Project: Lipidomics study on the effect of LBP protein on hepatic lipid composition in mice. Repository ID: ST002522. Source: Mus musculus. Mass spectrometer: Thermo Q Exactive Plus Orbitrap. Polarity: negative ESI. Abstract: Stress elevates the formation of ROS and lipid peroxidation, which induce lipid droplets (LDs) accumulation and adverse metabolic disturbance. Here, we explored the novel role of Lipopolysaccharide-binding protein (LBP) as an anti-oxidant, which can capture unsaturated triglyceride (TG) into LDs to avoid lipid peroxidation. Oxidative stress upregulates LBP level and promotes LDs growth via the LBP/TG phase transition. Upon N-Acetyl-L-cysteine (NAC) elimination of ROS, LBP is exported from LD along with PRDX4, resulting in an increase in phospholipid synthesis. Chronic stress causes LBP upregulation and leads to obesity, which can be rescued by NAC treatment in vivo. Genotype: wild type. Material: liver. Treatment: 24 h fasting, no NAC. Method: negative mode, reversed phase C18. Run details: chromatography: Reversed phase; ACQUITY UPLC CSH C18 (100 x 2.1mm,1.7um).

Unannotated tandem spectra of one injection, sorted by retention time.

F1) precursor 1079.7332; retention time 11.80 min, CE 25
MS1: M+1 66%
279.2327(100%),
327.2322(34%),
1079.7384(27%),
283.2440(10%),
301.2116(5%),
718.9715(2%),
229.1941(2%),
144.9097(2%)

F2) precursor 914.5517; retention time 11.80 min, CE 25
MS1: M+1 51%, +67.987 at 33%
303.2332(100%),
778.5762(87%),
112.9846(41%),
492.3444(15%),
846.5641(11%),
259.2429(5%),
474.3352(4%),
301.2255(3%),
578.8790(2%),
197.2464(2%),
259.0739(2%)

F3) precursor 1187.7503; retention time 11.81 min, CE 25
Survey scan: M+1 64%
152.9949(100%),
1187.7498(57%),
279.2328(51%),
433.2360(44%),
415.2253(24%),
697.4804(22%),
78.9578(22%),
281.2484(18%),
435.2508(10%),
695.4658(7%),
417.2403(5%),
171.0055(5%),
434.2369(4%),
489.2619(3%),
280.2352(3%),
96.9683(3%),
569.2318(2%),
833.4758(2%),
131.9713(2%)

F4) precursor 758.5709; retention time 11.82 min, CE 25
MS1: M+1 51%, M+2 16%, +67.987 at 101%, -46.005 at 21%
281.2488(100%),
295.2640(95%),
758.5756(63%),
297.2787(32%),
126.9040(30%),
283.2637(24%),
309.2796(20%),
301.2335(9%),
320.0690(7%),
301.1996(7%),
530.7822(6%),
216.1914(6%),
236.2159(6%),
745.2981(6%),
315.9041(6%),
225.8582(5%),
403.6804(5%),
113.0484(5%),
284.0363(5%),
175.1497(5%),
152.8175(5%),
141.8351(5%)

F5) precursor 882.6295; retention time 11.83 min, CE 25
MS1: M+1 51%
112.9845(100%),
822.6123(11%),
110.9491(6%),
651.2789(4%),
793.9864(4%),
218.2694(3%)

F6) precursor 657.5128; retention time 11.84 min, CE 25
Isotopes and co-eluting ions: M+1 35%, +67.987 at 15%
255.2329(100%),
301.2112(34%),
611.5842(33%),
135.8800(15%),
255.1475(14%),
120.9173(12%),
421.0023(11%)

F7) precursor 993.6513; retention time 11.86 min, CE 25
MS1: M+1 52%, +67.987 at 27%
112.9846(100%),
797.6561(25%),
180.9720(12%),
301.2234(4%)

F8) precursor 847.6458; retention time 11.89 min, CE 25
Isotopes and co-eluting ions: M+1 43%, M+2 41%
797.6548(100%),
168.0426(8%),
78.9577(2%),
801.6609(2%)

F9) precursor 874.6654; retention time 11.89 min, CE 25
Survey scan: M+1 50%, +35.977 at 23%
797.6545(100%),
874.6627(29%),
301.2074(15%),
301.2418(9%),
467.6570(9%),
90.9734(7%)

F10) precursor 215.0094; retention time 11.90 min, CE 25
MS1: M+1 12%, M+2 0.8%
215.0094(100%),
215.1273(1%),
215.0587(1%),
215.0484(1%)

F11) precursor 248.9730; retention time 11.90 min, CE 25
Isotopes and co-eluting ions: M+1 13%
248.9729(100%),
249.0349(1%),
249.1498(1%)

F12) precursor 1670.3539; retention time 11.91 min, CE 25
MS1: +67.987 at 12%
797.6547(100%),
798.6576(94%),
168.0424(9%),
78.9579(5%),
88.6273(3%),
88.7388(3%),
857.6725(2%)

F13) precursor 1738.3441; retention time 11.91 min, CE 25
112.9847(100%),
797.6561(38%),
798.6592(31%),
301.2271(8%)

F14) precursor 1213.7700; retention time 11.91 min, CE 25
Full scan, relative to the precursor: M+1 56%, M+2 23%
152.9949(100%),
1213.7745(64%),
279.2328(51%),
433.2329(38%),
723.5043(26%),
415.2237(24%),
78.9580(23%),
301.2235(20%),
307.2649(16%),
461.2678(9%),
706.6400(6%),
184.0048(5%),
155.8359(5%),
457.0398(5%)

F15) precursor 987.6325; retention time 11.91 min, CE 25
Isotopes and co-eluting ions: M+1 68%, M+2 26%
174.9554(100%),
146.9603(23%),
301.2126(8%),
118.9652(4%),
576.7189(2%),
279.2327(2%),
104.8734(2%),
371.9953(2%)

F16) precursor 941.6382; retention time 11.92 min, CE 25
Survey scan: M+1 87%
797.6540(100%),
128.9585(15%),
129.0186(8%),
168.0434(6%),
797.4851(6%),
301.2390(5%),
301.2055(5%),
795.1111(3%),
605.5273(3%),
857.3109(3%),
91.0815(3%),
97.9869(3%),
893.4940(3%)

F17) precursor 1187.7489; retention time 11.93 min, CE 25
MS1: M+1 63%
152.9950(100%),
1187.7506(60%),
279.2327(47%),
433.2366(41%),
415.2263(21%),
697.4789(20%),
78.9579(19%),
281.2487(16%),
435.2505(11%),
695.4612(6%),
417.2407(6%),
171.0054(4%),
280.2371(4%),
434.2393(3%),
131.9722(3%),
696.4703(2%),
489.2610(2%),
833.4601(2%),
96.9690(2%),
416.2298(2%)

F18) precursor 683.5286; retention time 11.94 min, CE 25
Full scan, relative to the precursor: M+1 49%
281.2484(100%),
255.2334(66%),
637.5986(44%),
301.2282(44%),
115.0200(33%),
505.3155(23%),
284.3362(17%),
339.6793(16%),
208.7646(15%)

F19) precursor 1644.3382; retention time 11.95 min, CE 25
797.6548(100%),
771.6391(98%),
798.6577(98%),
772.6422(91%),
168.0423(15%),
78.9578(9%),
85.7369(4%),
88.6275(4%),
85.8483(4%),
88.7390(3%),
858.6894(3%),
857.6718(2%),
831.6609(2%),
832.6609(2%)

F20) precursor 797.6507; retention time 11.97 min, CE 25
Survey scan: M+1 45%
797.6545(100%),
168.0424(17%),
78.9579(6%)

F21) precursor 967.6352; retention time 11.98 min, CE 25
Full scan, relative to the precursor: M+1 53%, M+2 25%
112.9847(100%),
771.6420(22%),
180.9723(14%),
301.2307(6%),
180.0320(4%),
428.1318(3%),
719.2710(3%),
365.8428(3%)

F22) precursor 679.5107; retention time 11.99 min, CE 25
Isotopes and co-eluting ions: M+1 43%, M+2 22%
255.2318(100%),
494.7296(99%),
273.3069(98%),
106.9962(97%),
384.1848(93%),
187.8388(92%)

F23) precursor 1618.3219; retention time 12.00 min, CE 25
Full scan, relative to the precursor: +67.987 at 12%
771.6389(100%),
772.6419(94%),
168.0423(7%),
78.9579(4%),
85.7367(4%),
85.8482(3%),
832.6651(3%),
831.6605(2%)

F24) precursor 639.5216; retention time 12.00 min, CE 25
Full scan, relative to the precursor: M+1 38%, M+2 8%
301.2311(100%),
376.9375(53%),
144.8988(50%),
599.4257(48%),
301.1970(47%),
363.2512(42%),
80.1148(42%)

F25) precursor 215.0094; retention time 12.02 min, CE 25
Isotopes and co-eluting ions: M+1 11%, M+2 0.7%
215.0093(100%),
215.1273(1%),
215.0479(1%),
214.9597(1%),
215.0572(1%)

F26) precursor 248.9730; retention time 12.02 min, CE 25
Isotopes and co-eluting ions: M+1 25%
248.9729(100%),
112.9845(1%)

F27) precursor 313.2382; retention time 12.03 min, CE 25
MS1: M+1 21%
75.0076(100%),
313.2386(76%),
255.2318(40%),
301.2192(23%),
269.2143(8%),
91.0211(6%),
133.8376(5%),
217.9919(5%)

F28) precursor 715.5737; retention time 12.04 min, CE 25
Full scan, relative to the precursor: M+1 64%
279.2333(100%),
280.2346(96%),
255.2330(28%),
384.3957(17%),
341.1907(16%),
301.2307(15%),
309.9786(14%),
218.7639(14%),
117.9876(14%),
112.9382(13%)

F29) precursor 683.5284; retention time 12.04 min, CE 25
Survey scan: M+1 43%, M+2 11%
281.2486(100%),
255.2319(59%),
301.2307(41%),
637.5938(30%),
144.9039(15%),
309.7304(12%),
443.0380(12%),
285.2987(11%),
163.8793(11%)

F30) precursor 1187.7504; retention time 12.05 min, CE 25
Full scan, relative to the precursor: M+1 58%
152.9950(100%),
1187.7488(61%),
279.2328(50%),
433.2364(41%),
415.2254(26%),
78.9578(21%),
697.4786(20%),
281.2485(16%),
435.2490(11%),
695.4698(7%),
417.2411(5%),
171.0058(4%),
434.2408(4%),
280.2374(4%),
833.4705(4%),
489.2627(4%),
301.2430(3%),
96.9683(3%),
301.2025(2%),
696.4648(2%),
131.9718(2%),
416.2283(2%)
